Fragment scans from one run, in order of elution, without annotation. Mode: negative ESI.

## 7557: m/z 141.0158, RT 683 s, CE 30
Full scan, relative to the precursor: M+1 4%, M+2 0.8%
76.032 72
101.944 81
103.964 77
105.024 73
108.896 84
111.061 83
117.139 100
126.154 93
130.170 92

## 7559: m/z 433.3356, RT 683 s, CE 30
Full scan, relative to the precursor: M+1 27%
164.866 26
283.266 42
331.267 100
351.254 30

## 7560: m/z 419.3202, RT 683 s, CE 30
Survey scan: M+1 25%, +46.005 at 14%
77.404 44
97.370 45
115.713 47
124.919 49
220.640 100

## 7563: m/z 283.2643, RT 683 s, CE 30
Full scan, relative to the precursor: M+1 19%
70.814 1
283.264 100

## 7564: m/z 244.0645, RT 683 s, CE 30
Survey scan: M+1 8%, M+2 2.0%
100.932 46
115.920 100
158.974 36
166.032 12
184.043 89
217.901 11

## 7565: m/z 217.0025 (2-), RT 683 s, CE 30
100.932 7
115.919 22
116.939 8
132.981 4
158.975 10
174.992 100
217.003 100

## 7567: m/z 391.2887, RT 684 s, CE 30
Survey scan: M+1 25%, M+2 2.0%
170.625 8
217.636 15
303.132 10
331.268 100

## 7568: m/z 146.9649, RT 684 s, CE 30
77.329 99
113.273 87
114.464 86
132.227 100

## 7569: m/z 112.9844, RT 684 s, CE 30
87.971 91
88.970 84
95.622 85
107.699 100

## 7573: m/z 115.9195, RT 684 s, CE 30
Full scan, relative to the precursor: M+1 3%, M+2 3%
89.013 24
99.925 30
115.920 100

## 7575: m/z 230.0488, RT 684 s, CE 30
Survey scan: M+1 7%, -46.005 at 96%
71.356 28
107.699 30
163.603 29
184.043 100
187.255 30
216.407 28
220.627 40

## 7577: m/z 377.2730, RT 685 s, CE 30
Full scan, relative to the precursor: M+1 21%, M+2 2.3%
80.509 63
91.464 66
115.188 63
154.631 65
210.347 63
220.584 100
220.768 68
228.753 76

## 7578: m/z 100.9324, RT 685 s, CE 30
99.925 62
100.932 100

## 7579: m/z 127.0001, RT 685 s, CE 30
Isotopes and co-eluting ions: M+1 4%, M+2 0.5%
126.904 100

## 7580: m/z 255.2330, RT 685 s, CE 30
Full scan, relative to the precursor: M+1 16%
255.168 1
255.233 100

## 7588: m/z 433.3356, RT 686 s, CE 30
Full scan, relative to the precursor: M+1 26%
104.143 22
216.918 24
283.266 60
331.268 100
351.252 31
373.313 26
375.804 26

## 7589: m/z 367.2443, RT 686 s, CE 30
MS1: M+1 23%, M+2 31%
202.987 100
217.003 44
283.262 29
304.233 32
331.922 25

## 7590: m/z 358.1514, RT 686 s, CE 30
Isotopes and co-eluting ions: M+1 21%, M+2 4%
166.032 19
184.043 100
220.643 5
298.130 68

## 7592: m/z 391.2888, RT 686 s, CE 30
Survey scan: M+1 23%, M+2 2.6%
87.133 11
114.255 12
119.564 14
215.399 13
215.573 41
215.597 32
331.266 100
377.963 12

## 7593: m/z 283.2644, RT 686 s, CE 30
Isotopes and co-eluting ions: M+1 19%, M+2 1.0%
283.168 1
283.264 100
283.324 1
283.339 1

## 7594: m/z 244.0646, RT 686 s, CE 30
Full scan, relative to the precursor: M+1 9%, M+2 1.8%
100.932 45
115.920 99
158.975 39
166.032 11
184.043 100
217.901 11

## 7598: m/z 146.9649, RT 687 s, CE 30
70.533 100
75.488 91

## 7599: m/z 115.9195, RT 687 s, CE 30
71.069 5
89.013 28
99.925 25
115.920 100

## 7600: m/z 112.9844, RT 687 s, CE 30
84.989 86
95.951 100

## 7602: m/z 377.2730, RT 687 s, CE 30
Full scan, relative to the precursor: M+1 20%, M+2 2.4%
80.297 86
128.728 75
129.673 86
165.143 100
206.041 93
340.399 80

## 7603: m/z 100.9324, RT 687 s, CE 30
99.925 58
100.932 100

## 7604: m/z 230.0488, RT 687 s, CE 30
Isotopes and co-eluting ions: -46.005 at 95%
85.009 48
103.386 53
154.509 73
184.043 100
218.675 96
225.609 64

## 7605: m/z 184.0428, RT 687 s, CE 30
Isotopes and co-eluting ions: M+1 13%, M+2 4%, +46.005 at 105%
76.969 5
94.979 3
166.032 13
182.028 2
184.043 100

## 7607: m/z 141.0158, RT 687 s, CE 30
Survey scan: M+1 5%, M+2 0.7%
108.918 71
122.670 79
129.305 96
141.020 100

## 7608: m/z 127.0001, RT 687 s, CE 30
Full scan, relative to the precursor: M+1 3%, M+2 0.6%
103.950 86
106.495 100
107.159 84

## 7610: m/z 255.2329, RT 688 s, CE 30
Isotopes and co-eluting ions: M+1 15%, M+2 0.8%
255.170 1
255.233 100
255.283 1
255.298 1

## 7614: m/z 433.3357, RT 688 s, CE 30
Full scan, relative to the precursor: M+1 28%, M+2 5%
103.883 13
124.118 12
213.142 36
213.167 100
277.867 13
283.264 20
304.226 15
304.261 21
331.267 59
338.748 13
373.316 21
391.125 14

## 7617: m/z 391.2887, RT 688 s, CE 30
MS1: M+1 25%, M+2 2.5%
124.832 13
214.271 100
304.240 15
331.267 94

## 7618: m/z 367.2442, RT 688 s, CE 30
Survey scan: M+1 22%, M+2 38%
127.850 41
136.008 47
202.988 64
217.002 100
304.249 55

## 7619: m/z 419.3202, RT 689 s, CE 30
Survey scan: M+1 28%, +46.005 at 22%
81.307 10
156.239 9
169.282 9
176.430 10
213.455 100
255.232 13
271.764 10

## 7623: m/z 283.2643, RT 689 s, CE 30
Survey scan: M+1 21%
70.814 1
283.264 100

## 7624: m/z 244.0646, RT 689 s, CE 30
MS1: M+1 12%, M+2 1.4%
100.932 38
115.920 100
158.975 37
166.032 9
184.043 78
217.902 10

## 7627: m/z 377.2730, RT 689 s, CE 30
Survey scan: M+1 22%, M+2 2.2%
125.884 76
195.984 100
244.131 82
293.297 79

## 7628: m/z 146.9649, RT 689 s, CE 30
71.651 97
81.837 98
98.434 99
109.659 100

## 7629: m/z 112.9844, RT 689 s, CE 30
95.288 99
103.140 100

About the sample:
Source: Homo sapiens
Mass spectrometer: Thermo Q Exactive HF hybrid Orbitrap
Study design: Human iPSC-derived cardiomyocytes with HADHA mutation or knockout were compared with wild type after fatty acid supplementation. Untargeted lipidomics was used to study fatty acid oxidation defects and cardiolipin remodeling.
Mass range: lowmz
Method: reversed phase C18, negative mode
Genotype: HADHA mutant
Treatment: fatty acid supplementation
Material: iPSC-derived cardiomyocytes
Time: 12 days
Dataset: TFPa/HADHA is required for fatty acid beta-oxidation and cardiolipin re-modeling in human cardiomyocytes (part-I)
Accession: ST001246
